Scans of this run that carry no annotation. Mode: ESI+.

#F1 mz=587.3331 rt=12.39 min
Mz=587.333 | rel=0.16;
Mz=397.157 | rel=0.05;
Mz=396.148 | rel=0.21;
Mz=395.145 | rel=1.00;
Mz=222.112 | rel=0.12;
Mz=220.096 | rel=0.25;
Mz=191.179 | rel=0.27;
Mz=148.060 | rel=0.05;
Mz=121.101 | rel=0.05;
Mz=95.086 | rel=0.09

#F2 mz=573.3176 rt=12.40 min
Mz=573.318 | rel=0.13;
Mz=382.132 | rel=0.17;
Mz=381.129 | rel=1.00;
Mz=222.113 | rel=0.17;
Mz=220.097 | rel=0.34;
Mz=191.179 | rel=0.27;
Mz=152.034 | rel=0.06;
Mz=135.117 | rel=0.05;
Mz=109.102 | rel=0.05;
Mz=95.085 | rel=0.10

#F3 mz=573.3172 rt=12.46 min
Mz=573.316 | rel=0.14;
Mz=383.141 | rel=0.05;
Mz=382.133 | rel=0.17;
Mz=381.129 | rel=1.00;
Mz=222.112 | rel=0.15;
Mz=220.097 | rel=0.37;
Mz=191.179 | rel=0.27;
Mz=152.035 | rel=0.05;
Mz=134.044 | rel=0.05;
Mz=95.086 | rel=0.09

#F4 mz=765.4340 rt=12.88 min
Mz=413.230 | rel=0.08;
Mz=411.214 | rel=0.08;
Mz=396.222 | rel=0.06;
Mz=395.218 | rel=0.25;
Mz=394.207 | rel=0.25;
Mz=393.204 | rel=1.00;
Mz=373.237 | rel=0.06;
Mz=184.073 | rel=0.16

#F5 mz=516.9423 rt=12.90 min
Mz=323.124 | rel=0.29;
Mz=246.968 | rel=0.15;
Mz=244.971 | rel=0.86;
Mz=242.974 | rel=1.00;
Mz=208.994 | rel=0.24;
Mz=206.997 | rel=0.48;
Mz=180.999 | rel=0.30;
Mz=179.002 | rel=0.62;
Mz=171.020 | rel=0.13;
Mz=143.025 | rel=0.36

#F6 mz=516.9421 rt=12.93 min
Mz=323.123 | rel=0.44;
Mz=246.968 | rel=0.16;
Mz=244.971 | rel=0.76;
Mz=242.974 | rel=1.00;
Mz=208.995 | rel=0.24;
Mz=206.997 | rel=0.47;
Mz=191.179 | rel=0.12;
Mz=180.999 | rel=0.31;
Mz=179.002 | rel=0.54;
Mz=143.025 | rel=0.30

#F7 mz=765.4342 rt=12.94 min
Mz=413.229 | rel=0.06;
Mz=411.215 | rel=0.08;
Mz=396.222 | rel=0.05;
Mz=395.218 | rel=0.20;
Mz=394.207 | rel=0.22;
Mz=393.204 | rel=1.00;
Mz=373.236 | rel=0.05;
Mz=184.073 | rel=0.12

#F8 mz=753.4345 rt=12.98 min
Mz=398.266 | rel=0.05;
Mz=397.198 | rel=0.07;
Mz=395.217 | rel=0.06;
Mz=394.208 | rel=0.08;
Mz=393.203 | rel=0.32;
Mz=382.208 | rel=0.23;
Mz=381.204 | rel=1.00;
Mz=379.187 | rel=0.05;
Mz=189.016 | rel=0.08

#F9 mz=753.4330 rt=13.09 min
Mz=397.198 | rel=0.06;
Mz=395.218 | rel=0.08;
Mz=394.207 | rel=0.07;
Mz=393.203 | rel=0.34;
Mz=383.210 | rel=0.04;
Mz=382.207 | rel=0.25;
Mz=381.204 | rel=1.00;
Mz=363.194 | rel=0.05;
Mz=189.016 | rel=0.08

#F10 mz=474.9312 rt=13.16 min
Mz=474.931 | rel=0.39;
Mz=472.934 | rel=0.19;
Mz=257.948 | rel=0.81;
Mz=255.951 | rel=1.00;
Mz=203.992 | rel=0.20;
Mz=201.995 | rel=0.23;
Mz=185.995 | rel=0.27;
Mz=183.998 | rel=0.90;
Mz=134.972 | rel=0.26;
Mz=132.975 | rel=0.94

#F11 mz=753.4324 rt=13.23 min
Mz=397.198 | rel=0.14;
Mz=396.223 | rel=0.18;
Mz=395.219 | rel=0.73;
Mz=394.210 | rel=0.05;
Mz=393.204 | rel=0.17;
Mz=382.207 | rel=0.24;
Mz=381.204 | rel=1.00;
Mz=364.196 | rel=0.04;
Mz=363.195 | rel=0.14;
Mz=189.016 | rel=0.12

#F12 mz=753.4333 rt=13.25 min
Mz=397.226 | rel=0.05;
Mz=397.198 | rel=0.07;
Mz=396.222 | rel=0.23;
Mz=395.219 | rel=0.96;
Mz=394.210 | rel=0.04;
Mz=393.203 | rel=0.07;
Mz=382.207 | rel=0.23;
Mz=381.203 | rel=1.00;
Mz=363.193 | rel=0.14;
Mz=189.015 | rel=0.12

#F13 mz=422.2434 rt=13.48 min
Mz=422.243 | rel=1.00

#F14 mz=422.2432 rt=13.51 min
Mz=422.242 | rel=1.00

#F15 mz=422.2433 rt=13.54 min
Mz=422.243 | rel=1.00

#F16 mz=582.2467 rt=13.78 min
Mz=559.229 | rel=0.10;
Mz=502.190 | rel=0.12;
Mz=500.194 | rel=0.32;
Mz=350.040 | rel=0.17;
Mz=343.001 | rel=0.38;
Mz=342.007 | rel=0.14;
Mz=341.003 | rel=1.00;
Mz=273.089 | rel=0.09;
Mz=247.079 | rel=0.11;
Mz=245.083 | rel=0.39

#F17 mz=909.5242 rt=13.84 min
Mz=467.260 | rel=0.26;
Mz=466.256 | rel=1.00;
Mz=423.269 | rel=0.10;
Mz=422.266 | rel=0.33

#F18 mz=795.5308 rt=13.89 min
Mz=428.308 | rel=0.05;
Mz=427.304 | rel=0.30;
Mz=426.300 | rel=1.00;
Mz=371.241 | rel=0.06;
Mz=370.237 | rel=0.29;
Mz=184.073 | rel=0.05;
Mz=181.105 | rel=0.09;
Mz=180.102 | rel=0.73;
Mz=134.096 | rel=0.32

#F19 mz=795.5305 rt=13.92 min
Mz=428.307 | rel=0.04;
Mz=427.303 | rel=0.29;
Mz=426.300 | rel=1.00;
Mz=371.241 | rel=0.07;
Mz=370.237 | rel=0.25;
Mz=181.105 | rel=0.07;
Mz=180.102 | rel=0.71;
Mz=134.096 | rel=0.31

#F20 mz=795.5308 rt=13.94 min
Mz=428.306 | rel=0.05;
Mz=427.303 | rel=0.28;
Mz=426.299 | rel=1.00;
Mz=371.241 | rel=0.06;
Mz=370.237 | rel=0.25;
Mz=353.266 | rel=0.05;
Mz=181.105 | rel=0.08;
Mz=180.101 | rel=0.74;
Mz=134.096 | rel=0.32

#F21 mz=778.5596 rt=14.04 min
Mz=450.289 | rel=0.05;
Mz=449.285 | rel=0.27;
Mz=448.281 | rel=1.00;
Mz=287.197 | rel=0.05;
Mz=184.073 | rel=0.23;
Mz=156.078 | rel=0.05

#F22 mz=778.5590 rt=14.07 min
Mz=450.290 | rel=0.04;
Mz=449.286 | rel=0.27;
Mz=448.283 | rel=1.00;
Mz=287.198 | rel=0.05;
Mz=202.084 | rel=0.04;
Mz=184.073 | rel=0.24

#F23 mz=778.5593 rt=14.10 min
Mz=776.616 | rel=0.04;
Mz=450.289 | rel=0.04;
Mz=449.286 | rel=0.26;
Mz=448.282 | rel=1.00;
Mz=287.199 | rel=0.06;
Mz=184.073 | rel=0.35

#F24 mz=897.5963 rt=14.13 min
Mz=474.310 | rel=0.04;
Mz=473.306 | rel=0.28;
Mz=472.303 | rel=1.00;
Mz=471.358 | rel=0.13;
Mz=448.283 | rel=0.06;
Mz=427.303 | rel=0.10;
Mz=426.301 | rel=0.30;
Mz=180.102 | rel=0.19;
Mz=134.097 | rel=0.07

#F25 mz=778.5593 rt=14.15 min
Mz=776.615 | rel=0.07;
Mz=450.288 | rel=0.04;
Mz=449.286 | rel=0.27;
Mz=448.282 | rel=1.00;
Mz=287.197 | rel=0.05;
Mz=185.076 | rel=0.05;
Mz=184.073 | rel=0.62

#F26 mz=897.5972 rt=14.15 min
Mz=474.309 | rel=0.04;
Mz=473.307 | rel=0.28;
Mz=472.303 | rel=1.00;
Mz=471.358 | rel=0.11;
Mz=469.292 | rel=0.06;
Mz=448.283 | rel=0.08;
Mz=427.304 | rel=0.08;
Mz=426.300 | rel=0.28;
Mz=180.101 | rel=0.18

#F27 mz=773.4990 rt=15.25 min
Mz=773.497 | rel=0.05;
Mz=184.073 | rel=1.00;
Mz=149.096 | rel=0.07;
Mz=109.101 | rel=0.16

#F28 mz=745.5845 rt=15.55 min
Mz=567.932 | rel=0.12;
Mz=567.430 | rel=0.26;
Mz=566.932 | rel=0.25;
Mz=566.430 | rel=0.42;
Mz=383.304 | rel=0.24;
Mz=382.301 | rel=0.32;
Mz=381.297 | rel=0.21;
Mz=341.306 | rel=0.14;
Mz=267.269 | rel=0.10;
Mz=184.074 | rel=1.00

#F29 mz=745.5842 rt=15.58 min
Mz=567.929 | rel=0.11;
Mz=567.430 | rel=0.21;
Mz=566.931 | rel=0.21;
Mz=566.429 | rel=0.32;
Mz=383.303 | rel=0.20;
Mz=382.301 | rel=0.26;
Mz=381.298 | rel=0.14;
Mz=341.304 | rel=0.12;
Mz=267.268 | rel=0.07;
Mz=184.073 | rel=1.00

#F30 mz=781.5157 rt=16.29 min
Mz=781.515 | rel=0.13;
Mz=777.619 | rel=0.05;
Mz=749.489 | rel=0.04;
Mz=559.316 | rel=0.08;
Mz=185.076 | rel=0.08;
Mz=184.073 | rel=1.00

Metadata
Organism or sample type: Dactylospongia (sponge)
Preparation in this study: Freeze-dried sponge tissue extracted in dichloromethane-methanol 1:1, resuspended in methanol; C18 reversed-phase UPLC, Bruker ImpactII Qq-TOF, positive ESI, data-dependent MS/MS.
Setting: Solomon Islands
Extract: dichloromethane-methanol (1:1)
Material: frozen sponge tissue
Method: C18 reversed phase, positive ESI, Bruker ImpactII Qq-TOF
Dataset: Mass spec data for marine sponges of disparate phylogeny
